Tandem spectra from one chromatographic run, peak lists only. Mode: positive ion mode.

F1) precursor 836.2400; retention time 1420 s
281.0640[5.7%] | 282.1689[4.7%] | 283.1155[7.7%] | 355.0953[19.6%] | 356.1167[17.7%] | 357.0854[34.3%] | 358.0858[15.7%] | 359.1292[8.7%] | 431.0983[5.3%] | 505.2585[7.2%]
506.3017[3.8%] | 507.1999[5.9%] | 652.7736[3.8%] | 776.7211[100.0%] | 777.7328[51.7%] | 819.2089[10.6%]

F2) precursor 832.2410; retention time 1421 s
147.0659[8.1%] | 149.0449[29.2%] | 207.0323[4.5%] | 221.0845[43.7%] | 225.0432[16.5%] | 239.0949[16.2%] | 266.9988[10.1%] | 281.0511[43.8%] | 285.0095[20.7%] | 299.0618[34.8%]
326.9664[5.0%] | 341.0179[25.1%] | 344.9771[7.6%] | 355.0702[100.0%] | 359.0287[19.3%] | 400.9850[12.3%] | 415.0370[25.2%] | 429.0887[5.8%]

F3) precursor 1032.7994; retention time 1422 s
308.2802[100.0%] | 406.3286[9.0%] | 428.1985[19.1%] | 429.2471[20.8%] | 430.2856[16.6%] | 431.2891[9.6%] | 627.5925[19.1%] | 723.5908[29.9%] | 724.5833[30.9%] | 725.5330[34.1%]
750.7581[5.2%] | 751.5598[6.3%] | 934.9502[10.3%] | 972.7808[9.3%] | 983.9140[6.2%] | 999.9708[18.5%] | 1014.9086[4.8%] | 1015.8492[7.5%]

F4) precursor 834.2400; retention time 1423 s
149.0450[16.9%] | 184.0737[100.0%] | 221.0848[23.0%] | 222.0851[6.4%] | 223.0810[6.5%] | 225.0432[8.1%] | 239.0954[6.7%] | 281.0516[20.8%] | 282.0522[7.2%] | 285.0105[9.2%]
299.0627[14.4%] | 341.0178[11.0%] | 343.0169[6.0%] | 355.0708[33.8%] | 356.0712[17.2%] | 357.0683[27.2%] | 359.0293[7.3%] | 417.0345[6.4%]

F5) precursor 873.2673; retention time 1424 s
309.3195[13.3%] | 613.1366[10.4%] | 632.6118[8.7%] | 689.6350[12.3%] | 690.7488[22.6%] | 711.6033[12.5%] | 743.4426[13.1%] | 796.9019[10.2%] | 812.8428[31.1%] | 813.7585[100.0%]
814.6489[45.6%] | 815.6197[14.6%] | 827.8087[9.6%] | 843.1095[21.1%] | 843.7850[15.0%] | 854.9849[54.0%] | 855.7516[47.8%] | 856.7375[29.7%]

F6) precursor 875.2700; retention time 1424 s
146.9816[14.1%] | 152.1572[3.1%] | 184.0735[100.0%] | 185.0764[4.3%] | 321.1053[3.1%] | 669.6229[5.2%] | 684.6157[3.5%] | 691.5955[9.1%] | 692.6082[4.9%] | 815.5931[14.7%]
816.6016[11.8%]

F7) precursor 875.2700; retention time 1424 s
184.0565[7.2%] | 575.6107[4.5%] | 601.5225[5.5%] | 691.6656[3.4%] | 692.7800[3.5%] | 815.6208[100.0%] | 816.6744[74.4%] | 845.3519[4.8%] | 846.2786[3.0%] | 857.8141[7.3%]

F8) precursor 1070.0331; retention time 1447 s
343.2997[7.7%] | 465.2839[34.8%] | 466.4554[39.2%] | 467.5255[12.1%] | 626.6200[11.5%] | 627.5332[65.6%] | 628.4715[9.8%] | 723.5021[19.1%] | 724.5243[64.9%] | 725.5792[100.0%]
765.7956[7.1%] | 926.7618[7.6%] | 939.6383[7.9%] | 1009.3381[10.6%] | 1011.4709[10.8%] | 1034.0979[15.5%] | 1051.8043[25.1%] | 1052.7317[16.6%]

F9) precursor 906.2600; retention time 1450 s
147.0661[10.2%] | 149.0450[47.7%] | 184.0736[100.0%] | 185.0771[15.7%] | 221.0845[67.4%] | 225.0436[34.0%] | 239.0944[28.2%] | 266.9990[11.8%] | 281.0516[58.4%] | 285.0090[24.8%]
299.0618[37.7%] | 341.0182[80.2%] | 344.9785[10.0%] | 355.0704[99.6%] | 359.0286[54.1%] | 400.9856[18.8%] | 415.0351[20.8%] | 429.0881[28.3%]

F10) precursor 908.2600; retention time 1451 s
149.0451[73.1%] | 221.0846[90.1%] | 222.0852[23.2%] | 225.0432[53.2%] | 239.0951[31.7%] | 281.0515[64.6%] | 285.0100[30.8%] | 299.0620[47.5%] | 341.0180[77.8%] | 342.0190[30.3%]
343.0158[44.7%] | 355.0705[100.0%] | 356.0718[51.8%] | 357.0685[51.2%] | 359.0290[57.7%] | 360.0292[26.1%] | 361.0273[33.6%] | 431.0881[23.2%]

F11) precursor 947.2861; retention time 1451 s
354.0536[38.4%] | 487.4630[47.6%] | 505.6960[33.8%] | 545.2202[38.2%] | 574.3735[50.4%] | 582.5244[34.4%] | 603.3983[32.7%] | 607.5793[37.3%] | 631.4119[35.6%] | 773.4506[36.3%]
786.9595[36.9%] | 794.9996[40.5%] | 805.7651[57.1%] | 817.5895[43.3%] | 864.9653[52.8%] | 888.8672[75.7%] | 928.7042[100.0%] | 929.8311[93.1%]

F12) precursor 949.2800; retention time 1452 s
253.1056[24.9%] | 429.2801[19.7%] | 526.4720[15.8%] | 546.5604[16.4%] | 586.6977[26.8%] | 664.4564[14.2%] | 675.8007[15.6%] | 823.9679[15.0%] | 863.8080[100.0%] | 864.7993[79.2%]
886.7675[13.7%] | 889.5703[56.4%] | 891.9379[31.8%] | 899.7211[25.5%] | 904.8351[14.6%] | 907.9620[18.1%] | 913.7179[15.9%] | 941.0525[17.2%]

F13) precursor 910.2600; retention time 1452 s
149.0449[80.0%] | 221.0845[89.9%] | 222.0845[37.1%] | 223.0810[42.9%] | 225.0430[46.9%] | 281.0513[47.0%] | 283.0484[40.9%] | 285.0098[37.2%] | 341.0179[54.8%] | 342.0185[43.5%]
343.0161[72.5%] | 355.0702[61.1%] | 356.0710[58.3%] | 357.0683[100.0%] | 358.0693[32.6%] | 359.0304[41.5%] | 360.0290[39.8%] | 361.0258[67.7%]

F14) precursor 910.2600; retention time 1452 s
281.0174[7.7%] | 283.0901[8.2%] | 340.9739[9.9%] | 342.0617[9.9%] | 342.9988[16.3%] | 344.0952[6.8%] | 355.0505[24.3%] | 356.0899[26.2%] | 357.0225[40.3%] | 358.0673[15.2%]
359.0625[14.9%] | 429.0594[40.6%] | 430.0699[44.1%] | 431.0844[100.0%] | 432.0293[44.8%] | 433.0372[30.2%] | 505.1542[6.1%] | 893.1971[20.1%]

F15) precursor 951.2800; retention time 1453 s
345.6594[49.9%] | 603.6143[57.8%] | 604.6731[59.1%] | 605.5140[31.4%] | 821.6732[30.7%] | 837.1534[45.9%] | 838.7012[61.6%] | 839.6561[31.2%] | 840.8943[38.8%] | 865.7911[27.8%]
866.7841[100.0%] | 874.5308[31.0%] | 891.3578[47.2%] | 893.5988[32.4%] | 916.8448[44.1%] | 918.5336[27.3%] | 933.0397[59.3%] | 934.2192[43.1%]

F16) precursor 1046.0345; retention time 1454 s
346.2717[23.9%] | 603.5362[100.0%] | 604.5072[24.9%] | 633.4811[20.8%] | 764.5256[16.4%] | 781.7345[20.9%] | 815.3665[16.3%] | 816.7302[18.0%] | 834.6888[17.5%] | 837.7534[41.2%]
871.7205[35.3%] | 873.5742[18.9%] | 955.6594[23.8%] | 985.8901[42.1%] | 987.2686[37.0%] | 988.0972[21.3%] | 1027.7925[65.6%] | 1028.8029[27.3%]

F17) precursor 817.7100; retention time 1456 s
184.0609[100.0%] | 185.0679[27.5%] | 186.0338[10.9%] | 799.7646[28.8%]

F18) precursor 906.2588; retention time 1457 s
147.0658[7.8%] | 149.0450[32.7%] | 184.0735[100.0%] | 185.0771[9.1%] | 207.0323[8.5%] | 221.0845[50.4%] | 225.0433[24.3%] | 239.0950[16.9%] | 266.9991[9.3%] | 281.0511[33.1%]
285.0096[19.3%] | 299.0620[25.9%] | 341.0182[55.4%] | 355.0703[74.4%] | 359.0288[41.6%] | 400.9850[13.1%] | 415.0372[12.5%] | 429.0889[21.7%]

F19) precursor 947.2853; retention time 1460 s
304.3053[6.0%] | 650.6280[7.0%] | 662.4890[6.4%] | 809.8222[8.0%] | 815.8633[35.6%] | 816.8115[100.0%] | 817.7968[13.1%] | 837.8678[21.0%] | 838.8964[10.5%] | 845.8167[5.9%]
873.6285[7.7%] | 888.1536[13.4%] | 888.8530[16.0%] | 897.8886[9.1%] | 911.8437[9.8%] | 929.8931[16.2%] | 930.9358[19.5%] | 931.7436[17.8%]

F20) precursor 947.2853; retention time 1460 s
635.4608[3.7%] | 708.4852[6.0%] | 709.5657[4.6%] | 815.7623[100.0%] | 816.7797[7.8%] | 837.7712[17.9%] | 838.8231[5.7%] | 871.7125[4.4%] | 872.7690[5.6%] | 873.7989[4.0%]
887.7851[9.7%] | 888.8075[6.6%] | 889.8143[5.4%] | 901.9448[3.9%] | 911.0469[4.9%] | 911.8198[4.9%] | 928.8463[14.1%] | 929.8453[12.9%]

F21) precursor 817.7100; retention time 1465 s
184.0309[100.0%] | 185.0518[26.9%] | 186.0668[10.1%] | 799.7755[32.0%]

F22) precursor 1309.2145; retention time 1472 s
1188.1866[4.3%] | 1189.2119[21.0%] | 1277.1525[100.0%] | 1292.5669[8.9%] | 1293.2455[19.1%]

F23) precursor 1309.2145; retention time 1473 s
1114.0449[6.3%] | 1187.5615[11.8%] | 1188.2742[23.7%] | 1202.1348[3.4%] | 1275.6094[34.6%] | 1276.2335[100.0%] | 1292.0316[40.5%]

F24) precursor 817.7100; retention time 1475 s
184.0866[100.0%] | 185.0454[3.5%] | 799.8207[13.6%]

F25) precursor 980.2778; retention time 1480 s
147.0659[18.5%] | 149.0451[69.5%] | 207.0327[15.8%] | 221.0848[87.2%] | 225.0434[50.4%] | 239.0954[30.3%] | 266.9992[14.8%] | 281.0515[100.0%] | 285.0098[27.3%] | 299.0622[73.1%]
326.9656[11.1%] | 341.0184[86.6%] | 344.9766[18.3%] | 355.0706[94.7%] | 359.0290[74.7%] | 400.9858[16.7%] | 415.0374[49.0%] | 429.0897[22.9%]

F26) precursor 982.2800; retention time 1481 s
147.0658[25.6%] | 149.0449[86.9%] | 221.0844[100.0%] | 225.0430[55.8%] | 239.0952[27.5%] | 281.0512[87.4%] | 282.0511[27.0%] | 285.0098[26.0%] | 299.0617[66.8%] | 300.0626[25.5%]
341.0179[66.2%] | 343.0168[30.6%] | 355.0700[68.8%] | 356.0710[34.7%] | 357.0675[31.1%] | 359.0286[59.0%] | 361.0252[23.3%] | 415.0375[26.6%]

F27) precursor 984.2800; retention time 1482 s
281.0567[61.0%] | 282.0449[36.8%] | 283.1023[54.9%] | 343.1094[30.9%] | 355.1462[22.6%] | 356.2143[29.3%] | 357.1088[46.9%] | 429.1365[37.1%] | 430.1185[61.6%] | 431.1259[100.0%]
432.1192[52.2%] | 433.1638[25.7%] | 503.2194[31.1%] | 504.1465[39.2%] | 505.1353[85.8%] | 506.1514[49.5%] | 507.1490[40.9%] | 967.3823[23.1%]

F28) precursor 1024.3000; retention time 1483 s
221.2618[40.7%] | 606.0184[41.7%] | 627.5746[70.0%] | 632.5939[38.7%] | 637.8017[40.7%] | 648.7454[46.6%] | 705.8858[62.0%] | 779.5317[53.1%] | 780.6167[61.4%] | 841.3681[46.1%]
884.1933[48.4%] | 892.7410[43.5%] | 894.8242[54.1%] | 936.8184[48.2%] | 965.0634[100.0%] | 985.7096[47.7%] | 1007.0486[67.5%] | 1007.8614[74.8%]

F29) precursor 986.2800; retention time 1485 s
281.0093[37.8%] | 282.0229[41.0%] | 283.0398[70.3%] | 343.0413[28.6%] | 356.0581[25.9%] | 357.0517[53.9%] | 358.1003[28.7%] | 429.1505[27.5%] | 430.1110[48.7%] | 431.0930[100.0%]
432.1021[66.0%] | 433.1022[74.3%] | 434.0952[28.3%] | 505.1324[65.9%] | 506.1031[65.5%] | 507.1145[80.3%] | 508.1364[32.3%] | 969.2329[41.2%]

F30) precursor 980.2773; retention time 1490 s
147.0655[18.9%] | 149.0449[68.9%] | 167.0552[11.0%] | 207.0321[16.7%] | 221.0845[93.5%] | 225.0432[46.9%] | 239.0947[23.8%] | 266.9991[13.2%] | 281.0515[100.0%] | 285.0097[26.7%]
299.0620[71.1%] | 341.0181[88.7%] | 344.9768[11.2%] | 355.0703[94.0%] | 359.0280[69.1%] | 400.9860[19.9%] | 415.0366[44.8%] | 429.0879[22.2%]

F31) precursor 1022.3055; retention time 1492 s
417.4146[20.0%] | 590.5276[21.0%] | 602.4305[35.8%] | 603.6040[25.5%] | 853.6893[19.9%] | 893.7666[20.8%] | 904.0554[24.3%] | 938.7483[36.1%] | 963.3528[99.1%] | 964.1296[28.8%]
964.7834[51.8%] | 965.7748[22.0%] | 987.1133[28.4%] | 988.0536[19.6%] | 993.6933[25.2%] | 1005.1694[100.0%] | 1005.9319[98.7%] | 1006.7975[20.0%]

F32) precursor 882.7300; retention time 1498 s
184.0192[100.0%] | 185.0204[8.5%] | 822.5119[6.3%] | 823.7351[5.3%] | 864.0515[3.5%] | 864.8486[8.0%] | 882.7340[72.7%]

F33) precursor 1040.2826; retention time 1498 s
149.0451[62.7%] | 184.0736[91.7%] | 221.0846[91.0%] | 225.0437[51.0%] | 239.0949[26.2%] | 266.9988[21.9%] | 281.0514[93.5%] | 282.0518[30.9%] | 285.0098[37.6%] | 299.0615[63.3%]
300.0624[23.4%] | 341.0178[51.0%] | 342.0187[24.7%] | 355.0707[100.0%] | 356.0706[50.6%] | 359.0285[55.0%] | 360.0285[20.9%] | 415.0360[24.2%]

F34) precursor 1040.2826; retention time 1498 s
267.0007[11.9%] | 281.0495[39.5%] | 282.0686[14.7%] | 298.9628[6.6%] | 341.0419[13.6%] | 342.0723[8.0%] | 355.0675[100.0%] | 356.1349[52.5%] | 415.0776[5.8%] | 429.0768[44.3%]
430.1787[36.0%] | 503.1286[39.5%] | 504.1181[32.7%] | 577.2089[5.4%] | 578.2287[5.9%] | 981.7590[8.5%] | 1023.1080[10.2%] | 1023.9879[10.4%]

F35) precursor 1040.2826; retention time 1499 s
147.0661[13.1%] | 149.0450[60.8%] | 184.0733[38.1%] | 221.0846[78.7%] | 225.0432[48.7%] | 239.0950[22.5%] | 266.9990[23.2%] | 281.0512[80.1%] | 285.0094[37.4%] | 299.0619[67.6%]
326.9668[9.0%] | 341.0184[61.2%] | 344.9767[16.8%] | 355.0702[100.0%] | 359.0290[48.4%] | 400.9836[20.3%] | 415.0367[36.1%] | 429.0897[9.2%]

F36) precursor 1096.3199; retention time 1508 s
428.3000[43.6%] | 730.7198[48.6%] | 765.4747[39.2%] | 781.6660[38.5%] | 786.7172[42.8%] | 787.6675[67.8%] | 788.7996[96.8%] | 813.0430[25.7%] | 813.7048[23.6%] | 815.6915[35.6%]
902.6395[27.4%] | 1036.9834[47.9%] | 1038.0331[47.2%] | 1050.2202[26.3%] | 1060.1998[23.7%] | 1075.9082[64.6%] | 1078.4602[100.0%] | 1079.2145[25.3%]

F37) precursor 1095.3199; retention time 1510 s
402.1946[9.2%] | 428.3496[15.3%] | 459.6645[15.8%] | 737.5815[12.4%] | 749.5771[13.3%] | 751.7454[44.5%] | 762.7371[19.1%] | 785.6088[31.3%] | 787.6544[100.0%] | 813.8373[12.2%]
833.6916[22.9%] | 904.6310[16.1%] | 956.0890[14.2%] | 1036.1055[12.4%] | 1053.7874[32.8%] | 1060.1047[12.6%] | 1075.0170[10.0%] | 1077.7671[10.1%]

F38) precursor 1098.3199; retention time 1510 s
330.2233[75.2%] | 346.3312[54.2%] | 404.9373[78.0%] | 465.8210[81.2%] | 656.5686[100.0%] | 663.5698[59.3%] | 706.6305[94.3%] | 753.4550[84.3%] | 769.7533[57.1%] | 789.8798[88.0%]
790.7284[85.3%] | 821.5450[49.9%] | 1013.6834[64.6%] | 1039.1621[74.2%] | 1062.9180[61.5%] | 1066.8920[78.7%] | 1074.9337[62.8%] | 1081.8589[74.0%]

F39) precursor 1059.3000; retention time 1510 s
281.0451[33.2%] | 282.0949[28.6%] | 283.0371[37.1%] | 343.0269[15.3%] | 355.1032[77.2%] | 356.0844[66.5%] | 357.0778[100.0%] | 358.0897[57.6%] | 359.0762[27.4%] | 429.1772[23.8%]
430.1605[30.0%] | 431.0935[43.8%] | 432.0666[36.0%] | 504.1622[18.8%] | 505.1205[42.2%] | 506.1190[41.1%] | 507.0886[17.5%] | 1042.1156[51.5%]

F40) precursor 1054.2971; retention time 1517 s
149.0448[71.5%] | 221.0844[100.0%] | 225.0432[45.3%] | 239.0954[32.0%] | 266.9989[19.7%] | 281.0507[77.4%] | 282.0516[17.4%] | 285.0103[34.7%] | 299.0619[59.9%] | 300.0626[21.8%]
341.0175[44.4%] | 342.0186[27.5%] | 355.0699[92.4%] | 356.0716[46.9%] | 359.0282[44.4%] | 360.0285[19.4%] | 415.0381[17.9%] | 416.0361[17.7%]

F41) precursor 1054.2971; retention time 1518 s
147.0659[13.7%] | 149.0449[59.2%] | 167.0548[9.3%] | 184.0733[22.9%] | 207.0323[11.3%] | 221.0844[79.3%] | 225.0431[50.4%] | 239.0946[21.5%] | 267.0002[14.6%] | 281.0514[78.6%]
285.0101[34.3%] | 299.0616[58.2%] | 341.0180[59.1%] | 344.9788[10.6%] | 355.0702[100.0%] | 359.0288[39.3%] | 400.9853[17.4%] | 415.0364[28.6%]

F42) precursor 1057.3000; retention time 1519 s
281.0102[48.7%] | 282.1311[18.9%] | 341.0109[19.9%] | 355.0404[100.0%] | 355.9916[77.2%] | 357.1225[56.0%] | 358.0884[31.2%] | 429.2107[55.6%] | 430.0919[43.8%] | 431.0657[39.4%]
432.0684[19.9%] | 503.0675[31.5%] | 504.2043[52.6%] | 505.0751[26.9%] | 506.0716[33.0%] | 997.0262[23.7%] | 1038.9899[42.4%] | 1040.0007[61.8%]

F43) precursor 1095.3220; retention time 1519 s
428.3000[29.9%] | 787.6460[25.5%] | 789.6718[100.0%] | 790.6390[24.0%] | 815.6055[88.8%] | 816.6588[20.7%] | 838.1508[17.1%] | 957.4261[20.4%] | 997.4089[19.7%] | 1012.8559[48.5%]
1034.1201[21.1%] | 1036.9537[39.1%] | 1037.8413[34.5%] | 1038.9336[23.3%] | 1061.1953[21.9%] | 1079.0115[86.7%] | 1079.9022[47.8%] | 1080.7661[16.0%]

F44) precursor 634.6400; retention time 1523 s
252.2691[10.0%] | 253.2723[11.6%] | 254.2757[3.2%] | 264.2689[77.4%] | 265.2721[100.0%] | 266.2762[25.2%] | 282.2795[18.4%] | 283.2829[22.4%] | 284.2855[5.8%] | 368.3893[9.7%]
369.3923[3.2%] | 616.6381[17.8%] | 634.6431[5.9%]

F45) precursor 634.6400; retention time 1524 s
264.3137[28.9%] | 265.3012[34.3%] | 266.2898[17.5%] | 283.3067[3.4%] | 369.4364[3.2%] | 603.7185[4.2%] | 604.6920[12.2%] | 615.7791[25.9%] | 616.6894[100.0%] | 617.4086[3.1%]

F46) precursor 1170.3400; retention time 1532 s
411.8930[65.8%] | 568.3915[86.8%] | 668.6025[26.4%] | 739.6964[49.2%] | 835.7617[71.8%] | 888.7863[37.2%] | 913.8709[35.1%] | 926.1873[98.2%] | 944.2142[57.1%] | 969.0093[32.4%]
1012.3853[45.1%] | 1037.4410[99.2%] | 1041.0103[30.6%] | 1110.6267[85.4%] | 1116.7527[44.4%] | 1152.5868[100.0%] | 1153.4279[59.9%] | 1155.7588[39.7%]

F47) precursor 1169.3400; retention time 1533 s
437.2323[60.4%] | 451.0710[100.0%] | 636.3353[73.0%] | 731.4850[42.6%] | 760.8459[72.0%] | 779.4817[47.7%] | 795.0878[52.2%] | 799.6619[53.1%] | 1037.5210[66.5%] | 1093.1685[60.7%]
1095.0526[53.5%] | 1107.4309[71.3%] | 1118.4866[80.6%] | 1123.2980[61.8%] | 1130.7825[69.1%] | 1134.4413[60.5%] | 1151.3447[94.9%] | 1152.1462[51.2%]

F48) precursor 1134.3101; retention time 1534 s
149.0451[71.5%] | 221.0845[100.0%] | 222.0847[48.8%] | 223.0809[59.9%] | 225.0429[74.9%] | 239.0957[46.1%] | 281.0513[73.4%] | 283.0484[73.8%] | 299.0616[44.1%] | 301.0589[54.3%]
341.0196[45.2%] | 343.0145[74.4%] | 344.0174[47.0%] | 356.0728[44.7%] | 357.0679[79.9%] | 358.0656[46.8%] | 360.0317[45.1%] | 361.0276[49.7%]

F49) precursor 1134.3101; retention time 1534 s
283.0449[31.1%] | 343.0086[26.5%] | 355.0994[48.9%] | 356.0902[38.2%] | 357.0404[100.0%] | 358.0601[46.2%] | 359.0426[29.5%] | 428.9981[43.2%] | 430.0694[47.3%] | 431.0538[80.2%]
432.0422[52.9%] | 433.0256[42.4%] | 505.1437[26.6%] | 506.0390[21.9%] | 507.0362[18.6%] | 789.5934[22.7%] | 1116.0563[18.7%] | 1117.2090[50.0%]

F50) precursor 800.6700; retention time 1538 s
501.4424[13.3%] | 502.4124[29.6%] | 503.3892[21.9%] | 525.4189[13.1%] | 526.4146[37.6%] | 527.3900[30.5%] | 528.4005[3.0%] | 575.6442[31.9%] | 576.5178[94.5%] | 577.4739[100.0%]
599.5004[3.2%] | 782.7058[8.7%] | 783.6393[11.5%]

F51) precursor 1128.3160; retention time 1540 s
149.0450[69.2%] | 207.0330[18.1%] | 221.0845[78.9%] | 225.0428[54.5%] | 239.0949[19.3%] | 266.9980[18.2%] | 281.0510[72.3%] | 282.0533[18.4%] | 285.0101[39.1%] | 299.0622[62.5%]
300.0598[17.1%] | 341.0169[50.2%] | 342.0175[27.3%] | 355.0701[100.0%] | 356.0699[32.4%] | 359.0293[44.8%] | 360.0299[22.3%] | 415.0375[21.1%]

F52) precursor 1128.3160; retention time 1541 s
147.0657[16.7%] | 149.0450[62.9%] | 207.0327[17.4%] | 221.0846[89.4%] | 225.0432[58.5%] | 239.0955[23.9%] | 266.9987[19.8%] | 281.0511[80.4%] | 285.0099[43.7%] | 299.0623[57.8%]
326.9662[11.2%] | 341.0180[77.6%] | 344.9761[14.3%] | 355.0707[100.0%] | 359.0290[68.9%] | 400.9837[21.2%] | 415.0366[27.5%] | 429.0889[22.5%]

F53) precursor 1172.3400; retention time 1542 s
591.6492[12.4%] | 754.7111[14.1%] | 789.6281[14.3%] | 831.7857[12.5%] | 837.8062[18.3%] | 839.6061[12.5%] | 917.9504[17.2%] | 918.7670[15.8%] | 920.9103[18.6%] | 1044.2937[19.5%]
1084.1746[12.2%] | 1087.0059[18.2%] | 1110.1003[16.8%] | 1112.1708[45.0%] | 1113.9189[20.4%] | 1114.6548[27.6%] | 1154.0583[100.0%] | 1154.8138[56.0%]

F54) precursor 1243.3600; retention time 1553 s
445.3466[30.3%] | 493.8485[28.3%] | 686.0166[15.3%] | 745.9594[16.8%] | 783.0231[37.0%] | 802.6176[18.1%] | 923.8806[28.5%] | 939.2069[15.3%] | 965.5678[20.5%] | 1005.2075[18.8%]
1183.3073[32.6%] | 1189.5684[24.4%] | 1207.7023[24.6%] | 1209.1180[28.4%] | 1209.9557[19.9%] | 1212.9515[21.4%] | 1225.3628[100.0%] | 1226.1290[62.7%]

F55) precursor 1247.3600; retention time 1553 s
661.4330[30.1%] | 756.6193[58.5%] | 847.7187[47.8%] | 911.2634[64.4%] | 916.6494[24.0%] | 920.0312[35.8%] | 1072.3534[92.2%] | 1171.0317[100.0%] | 1186.8083[42.9%] | 1187.9075[41.9%]
1189.3047[57.4%] | 1203.6232[37.6%] | 1207.0697[54.4%] | 1208.8387[28.5%] | 1210.4521[33.8%] | 1211.7234[25.2%] | 1230.0410[34.2%] | 1231.8982[39.7%]

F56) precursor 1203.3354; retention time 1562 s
267.0394[12.3%] | 281.1127[42.7%] | 282.1217[10.6%] | 299.1486[9.9%] | 341.1217[14.6%] | 355.2040[60.4%] | 356.1778[32.9%] | 357.1804[13.6%] | 415.1354[9.5%] | 429.1365[100.0%]
430.1494[58.5%] | 431.1655[51.2%] | 503.1501[44.2%] | 504.2233[13.1%] | 505.0877[40.9%] | 1171.4070[9.9%] | 1186.3396[19.2%] | 1187.4791[24.8%]

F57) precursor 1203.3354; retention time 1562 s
264.9893[8.1%] | 280.9997[49.8%] | 282.0692[8.1%] | 295.0783[6.9%] | 299.1218[7.2%] | 324.8723[8.2%] | 341.0626[30.3%] | 355.0448[59.8%] | 356.1116[39.8%] | 415.0159[6.7%]
429.0413[100.0%] | 430.1068[47.9%] | 503.0748[68.0%] | 504.0717[34.9%] | 576.3726[7.5%] | 948.1462[8.8%] | 1184.8885[15.3%] | 1186.1954[42.3%]

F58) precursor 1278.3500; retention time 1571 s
281.0572[29.5%] | 282.1239[14.1%] | 324.8942[14.2%] | 326.9749[10.6%] | 340.9895[29.2%] | 342.0162[8.5%] | 355.0499[100.0%] | 356.0755[43.3%] | 357.0768[29.9%] | 415.0902[9.1%]
429.1047[72.5%] | 430.0587[46.5%] | 431.0837[34.6%] | 503.1281[52.4%] | 504.2157[23.9%] | 505.0716[22.5%] | 1244.6208[10.2%] | 1261.3195[29.2%]

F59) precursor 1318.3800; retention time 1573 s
753.9522[16.6%] | 782.9379[21.4%] | 880.7964[25.8%] | 903.3556[15.3%] | 908.6552[16.0%] | 1015.8445[19.9%] | 1048.6293[100.0%] | 1063.5330[17.8%] | 1072.4491[17.0%] | 1123.2960[76.7%]
1258.1329[25.0%] | 1259.2975[41.2%] | 1260.2816[54.2%] | 1263.9851[39.6%] | 1268.7288[29.1%] | 1284.1396[75.7%] | 1299.8491[17.6%] | 1302.7301[24.1%]

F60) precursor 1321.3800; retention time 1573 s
282.2733[31.9%] | 641.7592[22.2%] | 797.7652[41.0%] | 801.7430[21.9%] | 886.8926[21.0%] | 946.7454[31.0%] | 967.5365[37.1%] | 996.7219[21.5%] | 1036.9561[23.5%] | 1065.8291[75.1%]
1075.9547[49.7%] | 1222.2280[22.9%] | 1223.2744[94.4%] | 1262.2263[46.7%] | 1263.2146[73.9%] | 1291.2188[100.0%] | 1303.3138[42.3%] | 1312.6302[27.2%]

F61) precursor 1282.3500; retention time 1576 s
280.9926[41.6%] | 283.0115[37.4%] | 343.0018[39.5%] | 355.0269[79.0%] | 356.0131[73.9%] | 357.0489[100.0%] | 358.1037[41.9%] | 429.1290[51.1%] | 430.0349[61.7%] | 431.1489[96.3%]
432.0835[51.0%] | 433.0463[41.8%] | 504.2347[30.5%] | 505.1873[60.9%] | 506.0956[45.4%] | 507.0956[45.7%] | 1264.1964[33.4%] | 1265.1833[47.5%]

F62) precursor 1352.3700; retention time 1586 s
281.0590[23.9%] | 325.0116[13.1%] | 327.0000[7.4%] | 341.0221[38.2%] | 341.9751[9.9%] | 343.0687[9.1%] | 355.0755[97.4%] | 356.1074[34.0%] | 357.0964[27.0%] | 415.0857[7.6%]
429.0975[100.0%] | 430.0823[53.6%] | 431.0709[39.4%] | 503.1133[42.0%] | 504.1178[25.0%] | 505.1119[19.8%] | 1334.6986[8.7%] | 1335.3673[15.3%]

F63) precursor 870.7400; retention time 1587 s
571.5421[4.5%] | 572.5659[11.2%] | 573.5460[14.3%] | 574.5662[13.4%] | 575.5571[12.5%] | 597.5454[4.7%] | 598.5881[13.1%] | 599.5615[15.9%] | 835.8007[7.4%] | 853.0817[17.5%]
853.8367[100.0%]

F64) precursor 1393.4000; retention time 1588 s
515.2238[51.8%] | 616.6013[19.9%] | 811.5776[58.8%] | 1059.2139[100.0%] | 1207.6833[32.2%] | 1257.9452[61.7%] | 1261.3912[84.7%] | 1293.8038[31.1%] | 1333.7014[95.1%] | 1341.4524[24.4%]
1355.8374[63.5%] | 1357.6144[14.6%] | 1374.3636[29.8%] | 1375.5247[35.2%]

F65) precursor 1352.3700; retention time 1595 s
281.0553[26.4%] | 325.0394[15.4%] | 325.9812[7.7%] | 327.0142[8.8%] | 341.0328[48.5%] | 342.0866[15.8%] | 343.1754[9.9%] | 355.1059[75.2%] | 356.1980[38.0%] | 357.1670[17.5%]
429.1312[100.0%] | 430.1569[59.3%] | 431.2307[33.0%] | 503.0982[31.4%] | 504.3265[25.7%] | 505.3179[27.8%] | 652.3118[6.7%] | 1335.3365[12.7%]

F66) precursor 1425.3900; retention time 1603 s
325.0796[12.9%] | 326.1137[5.1%] | 326.9750[4.5%] | 328.0049[3.8%] | 341.0397[30.3%] | 342.0630[9.5%] | 355.0706[70.3%] | 356.1300[22.6%] | 369.2276[4.0%] | 415.2019[7.4%]
429.0908[100.0%] | 430.1130[38.6%] | 503.1022[41.8%] | 504.1393[17.6%] | 577.1970[4.9%] | 1392.3287[3.5%] | 1407.6935[4.2%] | 1408.5615[6.7%]

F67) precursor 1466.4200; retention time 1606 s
839.9105[51.9%] | 891.9608[72.0%] | 1068.2031[85.3%] | 1399.3124[68.7%] | 1400.9233[100.0%] | 1406.6118[59.1%] | 1414.6472[25.6%] | 1448.1506[95.8%] | 1448.9023[93.0%]

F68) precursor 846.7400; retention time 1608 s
546.5424[4.7%] | 547.5367[13.6%] | 548.5607[28.0%] | 549.5377[28.5%] | 573.5834[7.2%] | 574.5786[25.5%] | 575.5770[27.9%] | 599.5975[3.2%] | 600.5977[12.3%] | 601.5745[18.0%]
602.5981[3.1%] | 603.6030[4.1%] | 811.8519[8.3%] | 828.8683[6.3%] | 829.8315[100.0%]

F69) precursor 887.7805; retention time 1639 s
337.2802[7.0%] | 565.6520[8.6%] | 567.5124[4.7%] | 589.7516[6.6%] | 599.5757[6.9%] | 601.6228[7.6%] | 603.7437[8.5%] | 607.4089[11.2%] | 631.4709[5.5%] | 736.7729[5.8%]
816.6808[4.6%] | 827.5369[5.1%] | 852.8685[8.5%] | 859.7924[5.6%] | 868.8760[6.2%] | 869.8452[16.6%] | 870.8510[45.0%] | 887.7894[100.0%]

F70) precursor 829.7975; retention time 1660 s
523.5356[42.2%] | 570.0220[10.5%] | 570.6442[100.0%] | 812.8101[7.0%]

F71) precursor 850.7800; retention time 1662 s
549.5782[30.6%] | 550.5735[100.0%] | 551.5460[99.2%] | 575.6119[19.8%] | 576.5838[62.2%] | 577.5773[84.6%] | 578.5923[45.3%] | 579.5712[52.7%] | 603.5898[3.7%] | 604.6125[12.2%]
605.6030[17.6%] | 832.9641[3.9%] | 833.8441[44.8%]

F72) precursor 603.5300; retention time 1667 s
135.1199[11.5%] | 149.1611[11.8%] | 246.3031[8.6%] | 247.2760[21.7%] | 263.2681[20.4%] | 264.2915[18.0%] | 265.2711[100.0%] | 266.2958[21.9%] | 319.2592[39.4%] | 320.2912[43.6%]
321.3105[33.9%] | 339.3438[32.1%] | 340.3209[12.1%] | 528.5612[25.3%] | 529.5296[21.0%] | 546.5362[29.4%] | 547.5411[14.4%] | 584.6000[8.4%]

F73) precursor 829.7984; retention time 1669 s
95.0854[7.2%] | 109.1012[4.6%] | 123.1170[3.6%] | 225.2216[10.9%] | 272.2967[7.6%] | 523.4725[45.2%] | 570.5475[100.0%]

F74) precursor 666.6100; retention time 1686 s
283.3421[4.6%] | 311.3510[39.2%] | 369.3849[45.1%] | 370.3955[100.0%] | 371.3822[58.7%] | 593.4848[3.3%] | 606.5162[3.7%] | 608.6135[3.2%] | 609.6371[11.2%] | 610.5187[18.3%]
648.7397[26.2%] | 649.7261[29.7%]

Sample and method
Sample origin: Homo sapiens
Acquired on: LTQ Velos ETD
Study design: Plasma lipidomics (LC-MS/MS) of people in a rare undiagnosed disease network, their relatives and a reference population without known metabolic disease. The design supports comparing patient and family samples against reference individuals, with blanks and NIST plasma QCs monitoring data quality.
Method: LC-MS/MS lipidomics positive mode
Clinical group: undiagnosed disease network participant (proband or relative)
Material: blood plasma
Data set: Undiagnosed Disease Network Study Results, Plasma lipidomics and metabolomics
